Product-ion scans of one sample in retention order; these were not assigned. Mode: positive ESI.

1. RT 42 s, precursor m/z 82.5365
|| m/z || Relative intensity ||
|| 81.033 || 157 ||
|| 80.034 || 999 ||
|| 78.032 || 34 ||
|| 77.008 || 89 ||
|| 72.028 || 58 ||
|| 71.029 || 421 ||
|| 69.027 || 49 ||
|| 62.023 || 36 ||
|| 60.021 || 23 ||
|| 58.997 || 110 ||

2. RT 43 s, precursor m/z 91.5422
|| m/z || Relative intensity ||
|| 89.040 || 44 ||
|| 82.013 || 101 ||
|| 81.033 || 66 ||
|| 80.034 || 999 ||
|| 77.008 || 27 ||
|| 72.028 || 48 ||
|| 71.029 || 796 ||
|| 62.023 || 87 ||
|| 58.997 || 46 ||

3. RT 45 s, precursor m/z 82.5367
|| m/z || Relative intensity ||
|| 81.033 || 143 ||
|| 80.034 || 999 ||
|| 79.006 || 23 ||
|| 78.031 || 34 ||
|| 77.008 || 85 ||
|| 72.028 || 34 ||
|| 71.029 || 357 ||
|| 69.026 || 65 ||
|| 58.998 || 87 ||

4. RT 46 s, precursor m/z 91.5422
|| m/z || Relative intensity ||
|| 89.039 || 108 ||
|| 87.042 || 36 ||
|| 83.037 || 23 ||
|| 82.013 || 86 ||
|| 81.032 || 67 ||
|| 80.034 || 999 ||
|| 77.008 || 32 ||
|| 71.029 || 505 ||
|| 62.023 || 32 ||
|| 58.997 || 36 ||

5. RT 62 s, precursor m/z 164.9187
|| m/z || Relative intensity ||
|| 164.919 || 505 ||
|| 146.029 || 292 ||
|| 137.997 || 328 ||
|| 137.027 || 427 ||
|| 136.000 || 449 ||
|| 126.999 || 173 ||
|| 123.013 || 999 ||
|| 110.007 || 165 ||
|| 107.071 || 184 ||
|| 105.002 || 155 ||
|| 101.008 || 198 ||
|| 99.979 || 186 ||
|| 82.944 || 265 ||
|| 80.947 || 535 ||

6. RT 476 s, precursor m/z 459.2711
|| m/z || Relative intensity ||
|| 459.270 || 183 ||
|| 300.148 || 225 ||
|| 299.147 || 999 ||
|| 297.131 || 148 ||
|| 282.139 || 76 ||
|| 281.136 || 278 ||
|| 279.121 || 78 ||
|| 263.126 || 193 ||
|| 171.013 || 569 ||
|| 155.018 || 135 ||
|| 153.002 || 217 ||
|| 137.007 || 331 ||
|| 121.013 || 520 ||
|| 91.054 || 89 ||

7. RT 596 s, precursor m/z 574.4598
|| m/z || Relative intensity ||
|| 574.464 || 999 ||
|| 525.307 || 12 ||
|| 334.098 || 11 ||
|| 313.262 || 13 ||
|| 297.241 || 14 ||
|| 249.193 || 11 ||
|| 173.077 || 35 ||
|| 159.116 || 11 ||
|| 132.101 || 80 ||
|| 119.085 || 13 ||
|| 109.100 || 14 ||
|| 104.106 || 296 ||
|| 88.039 || 12 ||
|| 83.086 || 17 ||

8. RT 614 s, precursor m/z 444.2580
|| m/z || Relative intensity ||
|| 240.093 || 26 ||
|| 239.093 || 108 ||
|| 221.082 || 60 ||
|| 207.085 || 28 ||
|| 147.100 || 136 ||
|| 104.078 || 22 ||
|| 103.075 || 418 ||
|| 60.052 || 30 ||
|| 59.048 || 999 ||

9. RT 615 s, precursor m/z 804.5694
|| m/z || Relative intensity ||
|| 804.569 || 999 ||
|| 520.360 || 21 ||
|| 503.351 || 10 ||
|| 502.347 || 29 ||
|| 333.239 || 19 ||
|| 286.243 || 7 ||
|| 285.240 || 36 ||
|| 259.203 || 15 ||
|| 241.194 || 10 ||
|| 185.075 || 9 ||
|| 184.072 || 149 ||
|| 161.132 || 7 ||
|| 144.101 || 6 ||
|| 91.054 || 6 ||

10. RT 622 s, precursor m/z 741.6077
|| m/z || Relative intensity ||
|| 741.607 || 999 ||
|| 739.621 || 40 ||
|| 738.619 || 62 ||
|| 474.374 || 22 ||
|| 440.389 || 23 ||
|| 439.386 || 88 ||
|| 398.323 || 27 ||
|| 381.316 || 100 ||
|| 380.312 || 419 ||
|| 265.250 || 20 ||
|| 184.071 || 17 ||
|| 116.070 || 40 ||
|| 70.065 || 17 ||
|| 60.080 || 18 ||

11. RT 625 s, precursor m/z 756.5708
|| m/z || Relative intensity ||
|| 756.571 || 999 ||
|| 754.552 || 10 ||
|| 446.344 || 11 ||
|| 337.271 || 11 ||
|| 313.271 || 15 ||
|| 184.072 || 198 ||
|| 163.078 || 34 ||
|| 162.075 || 505 ||
|| 144.065 || 26 ||
|| 84.044 || 16 ||
|| 72.044 || 20 ||

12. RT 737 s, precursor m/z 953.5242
|| m/z || Relative intensity ||
|| 678.229 || 46 ||
|| 677.227 || 184 ||
|| 676.228 || 337 ||
|| 675.225 || 730 ||
|| 671.267 || 39 ||
|| 661.209 || 30 ||
|| 646.202 || 56 ||
|| 645.201 || 198 ||
|| 644.202 || 468 ||
|| 643.199 || 999 ||
|| 640.242 || 35 ||
|| 639.239 || 69 ||
|| 616.212 || 52 ||
|| 601.189 || 32 ||

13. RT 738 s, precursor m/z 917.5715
|| m/z || Relative intensity ||
|| 917.569 || 396 ||
|| 886.550 || 101 ||
|| 885.545 || 203 ||
|| 799.547 || 56 ||
|| 641.282 || 78 ||
|| 640.279 || 374 ||
|| 639.276 || 999 ||
|| 608.252 || 70 ||
|| 607.250 || 234 ||
|| 580.259 || 143 ||
|| 579.256 || 374 ||
|| 552.269 || 91 ||
|| 521.254 || 50 ||
|| 503.242 || 54 ||

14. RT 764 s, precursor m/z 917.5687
|| m/z || Relative intensity ||
|| 917.570 || 170 ||
|| 830.564 || 25 ||
|| 641.283 || 40 ||
|| 640.278 || 220 ||
|| 639.275 || 521 ||
|| 638.268 || 80 ||
|| 607.250 || 46 ||
|| 579.253 || 23 ||
|| 553.268 || 90 ||
|| 552.264 || 463 ||
|| 551.260 || 999 ||

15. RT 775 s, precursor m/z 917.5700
|| m/z || Relative intensity ||
|| 917.570 || 364 ||
|| 886.548 || 70 ||
|| 885.546 || 112 ||
|| 641.281 || 83 ||
|| 640.279 || 359 ||
|| 639.276 || 999 ||
|| 638.268 || 122 ||
|| 622.269 || 111 ||
|| 621.266 || 245 ||
|| 607.249 || 149 ||
|| 580.260 || 103 ||
|| 579.255 || 256 ||
|| 552.267 || 89 ||
|| 551.261 || 62 ||

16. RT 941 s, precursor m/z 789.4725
|| m/z || Relative intensity ||
|| 789.472 || 54 ||
|| 579.276 || 60 ||
|| 565.465 || 71 ||
|| 564.463 || 357 ||
|| 563.460 || 999 ||
|| 551.245 || 81 ||
|| 549.482 || 32 ||
|| 353.264 || 64 ||
|| 325.232 || 100 ||
|| 313.271 || 129 ||
|| 311.255 || 62 ||
|| 285.241 || 51 ||
|| 249.002 || 32 ||
|| 230.991 || 33 ||

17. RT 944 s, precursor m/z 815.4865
|| m/z || Relative intensity ||
|| 812.459 || 60 ||
|| 591.489 || 129 ||
|| 590.479 || 359 ||
|| 589.476 || 999 ||
|| 587.461 || 68 ||
|| 579.276 || 81 ||
|| 577.260 || 93 ||
|| 353.264 || 72 ||
|| 351.248 || 97 ||
|| 335.256 || 117 ||
|| 314.275 || 94 ||
|| 313.271 || 372 ||
|| 311.256 || 87 ||
|| 261.219 || 87 ||

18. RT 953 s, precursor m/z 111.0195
|| m/z || Relative intensity ||
|| 109.017 || 113 ||
|| 107.013 || 124 ||
|| 106.013 || 401 ||
|| 100.011 || 220 ||
|| 98.008 || 100 ||
|| 97.998 || 95 ||
|| 97.009 || 227 ||
|| 96.008 || 999 ||
|| 93.007 || 122 ||
|| 89.002 || 173 ||
|| 87.004 || 788 ||
|| 82.996 || 108 ||
|| 78.998 || 172 ||
|| 68.993 || 127 ||

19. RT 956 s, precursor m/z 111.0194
|| m/z || Relative intensity ||
|| 108.959 || 67 ||
|| 106.014 || 94 ||
|| 105.015 || 60 ||
|| 100.010 || 70 ||
|| 98.008 || 102 ||
|| 97.009 || 83 ||
|| 96.009 || 999 ||
|| 93.008 || 77 ||
|| 88.004 || 55 ||
|| 87.003 || 879 ||
|| 79.082 || 48 ||
|| 77.998 || 164 ||
|| 72.937 || 68 ||
|| 68.993 || 100 ||

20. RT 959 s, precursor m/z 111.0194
|| m/z || Relative intensity ||
|| 108.957 || 77 ||
|| 106.013 || 79 ||
|| 105.014 || 117 ||
|| 99.012 || 38 ||
|| 98.014 || 57 ||
|| 97.010 || 56 ||
|| 96.009 || 983 ||
|| 95.010 || 68 ||
|| 94.011 || 79 ||
|| 90.947 || 63 ||
|| 88.004 || 53 ||
|| 87.003 || 999 ||
|| 77.998 || 306 ||
|| 68.992 || 77 ||

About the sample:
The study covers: Taonia atomaria, Dictyota dichotoma, Dictyota spiralis, Padina pavonica
Acquired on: HR-LCMS q-Tof
Material: brown alga thallus
Project: 4 seaweed surface and total metabolome Villefranche CMAPO project
